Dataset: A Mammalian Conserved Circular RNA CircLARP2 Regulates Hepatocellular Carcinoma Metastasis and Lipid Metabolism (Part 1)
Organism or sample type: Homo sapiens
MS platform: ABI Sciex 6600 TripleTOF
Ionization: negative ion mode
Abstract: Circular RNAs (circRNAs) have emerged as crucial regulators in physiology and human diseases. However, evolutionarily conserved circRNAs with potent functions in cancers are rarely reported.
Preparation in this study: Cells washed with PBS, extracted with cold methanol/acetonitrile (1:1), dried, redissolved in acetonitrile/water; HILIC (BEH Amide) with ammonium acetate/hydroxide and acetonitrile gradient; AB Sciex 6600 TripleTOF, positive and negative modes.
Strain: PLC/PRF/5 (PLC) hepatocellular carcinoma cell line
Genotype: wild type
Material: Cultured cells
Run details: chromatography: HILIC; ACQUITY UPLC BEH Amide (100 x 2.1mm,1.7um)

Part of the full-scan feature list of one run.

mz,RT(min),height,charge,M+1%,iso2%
493.266,0.41,2.6e3,-,-,-
279.124,0.41,1.9e3,-,-,-
627.336,0.41,1.6e3,-,-,-
263.128,0.41,1.6e3,-,-,-
209.084,0.41,1.2e3,-,-,-
497.297,0.41,1.1e3,-,-,-
219.177,0.41,1.0e3,-,-,-
483.300,0.41,8.8e2,-,-,-
250.145,0.42,5.8e3,1,19,-
328.178,0.42,5.3e3,-,-,-
407.187,0.42,5.1e3,-,-,-
338.137,0.42,2.9e3,-,-,-
273.042,0.42,2.6e3,-,-,-
443.260,0.42,1.8e3,-,-,-
426.141,0.42,1.0e3,-,-,-
659.342,0.43,5.5e3,-,-,-
213.964,0.43,5.3e3,-,-,-
396.147,0.43,4.9e3,-,-,-
673.358,0.43,4.6e3,1,51,-
114.934,0.43,4.2e3,-,-,-
249.151,0.43,3.9e3,-,-,-
417.208,0.43,3.9e3,-,-,-
369.128,0.43,2.6e3,1,29,-
519.270,0.43,2.1e3,-,-,-
481.296,0.43,2.0e3,-,-,-
385.140,0.43,1.8e3,-,-,-
613.316,0.43,1.7e3,-,-,-
379.154,0.43,1.3e3,-,-,-
487.281,0.43,1.2e3,-,-,-
403.200,0.43,1.0e3,-,-,-
416.046,0.43,9.2e2,-,-,-
646.339,0.44,4.1e3,1,37,-
369.125,0.44,4.1e3,1,19,-
396.140,0.44,3.7e3,-,-,-
281.137,0.44,2.3e3,-,-,-
563.338,0.44,2.2e3,-,-,-
382.130,0.44,1.5e3,-,-,-
599.302,0.44,1.3e3,-,-,-
398.160,0.44,8.9e2,-,-,-
460.327,0.45,4.7e3,-,-,-
